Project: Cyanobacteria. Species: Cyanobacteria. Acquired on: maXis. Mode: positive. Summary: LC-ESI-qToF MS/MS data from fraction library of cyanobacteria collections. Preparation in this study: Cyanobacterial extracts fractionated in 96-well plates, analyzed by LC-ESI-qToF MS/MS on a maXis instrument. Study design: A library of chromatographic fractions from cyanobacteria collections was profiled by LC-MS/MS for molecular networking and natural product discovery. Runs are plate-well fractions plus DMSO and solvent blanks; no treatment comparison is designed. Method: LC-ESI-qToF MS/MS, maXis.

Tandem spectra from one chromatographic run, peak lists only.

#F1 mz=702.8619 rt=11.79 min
Mz = [147.118, 158.963, 226.950, 233.043, 289.107, 294.942, 345.162, 361.167, 362.931, 401.225, 430.915, 431.922, 498.902, 566.884]
y = [16, 40, 86, 20, 25, 14, 29, 11, 39, 26, 100, 12, 19, 21]

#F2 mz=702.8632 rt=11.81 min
Mz = [147.116, 158.965, 226.951, 227.952, 294.937, 345.162, 361.135, 362.145, 362.928, 401.225, 404.150, 430.913, 498.901, 634.864]
y = [20, 61, 100, 17, 26, 27, 14, 18, 22, 14, 13, 40, 38, 13]

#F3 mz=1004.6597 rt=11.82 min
Mz = [226.953, 362.924, 430.909, 490.236, 494.565, 495.572, 498.891, 566.881, 577.268, 579.292, 634.869, 702.878, 726.366, 1004.668]
y = [56, 24, 11, 10, 100, 33, 9, 18, 10, 11, 11, 11, 17, 17]

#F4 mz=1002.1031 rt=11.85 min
Mz = [226.953, 320.854, 362.923, 388.853, 430.917, 494.566, 495.568, 566.887, 579.297, 590.908, 668.325, 702.862, 726.367, 940.804]
y = [41, 10, 12, 13, 11, 100, 33, 10, 12, 10, 13, 22, 16, 11]

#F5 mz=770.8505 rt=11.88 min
Mz = [147.119, 158.964, 226.950, 263.123, 360.938, 362.924, 417.012, 430.915, 473.075, 498.901, 566.887, 634.881, 702.862, 770.841]
y = [10, 22, 100, 8, 10, 34, 10, 34, 11, 33, 35, 19, 9, 9]

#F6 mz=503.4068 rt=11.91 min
Mz = [54.960, 146.118, 150.066, 232.897, 249.147, 252.873, 301.188, 306.279, 320.863, 437.236, 500.526, 501.326, 501.523, 503.408]
y = [5, 5, 5, 6, 9, 6, 7, 4, 10, 7, 16, 8, 6, 100]

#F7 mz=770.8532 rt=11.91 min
Mz = [158.967, 226.952, 227.957, 229.013, 263.121, 302.176, 362.927, 417.014, 430.913, 473.075, 498.907, 566.888, 634.877, 702.860]
y = [14, 100, 11, 14, 14, 12, 32, 13, 33, 33, 59, 31, 21, 12]

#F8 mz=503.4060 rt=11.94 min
Mz = [184.889, 226.955, 228.959, 233.116, 268.301, 318.879, 320.883, 388.851, 500.371, 500.514, 501.338, 501.383, 501.518, 503.407]
y = [4, 4, 5, 3, 3, 3, 5, 5, 4, 3, 8, 6, 4, 100]

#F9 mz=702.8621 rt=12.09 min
Mz = [158.964, 175.035, 226.951, 258.242, 294.938, 362.930, 430.913, 431.922, 498.901, 566.883, 604.253, 634.869, 636.442, 701.122]
y = [35, 10, 100, 12, 11, 22, 60, 21, 23, 20, 11, 16, 11, 10]

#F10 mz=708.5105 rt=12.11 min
Mz = [226.951, 439.201, 440.208, 495.266, 496.267, 497.268, 551.329, 552.332, 607.392, 663.455, 664.457, 665.458, 705.479, 708.514]
y = [28, 29, 11, 100, 40, 19, 62, 32, 19, 75, 36, 14, 12, 92]

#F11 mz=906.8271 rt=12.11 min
Mz = [226.951, 228.957, 294.934, 362.924, 498.899, 575.265, 576.264, 631.253, 661.303, 662.302, 702.864, 770.844, 903.554, 904.564]
y = [100, 16, 18, 21, 18, 29, 16, 21, 21, 19, 16, 21, 49, 27]

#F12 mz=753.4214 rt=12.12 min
Mz = [94.068, 159.967, 655.308, 685.431, 686.438, 687.432, 693.356, 709.382, 710.383, 711.380, 712.372, 714.172, 751.522, 753.411]
y = [6, 6, 8, 100, 74, 14, 6, 31, 20, 25, 11, 6, 8, 15]
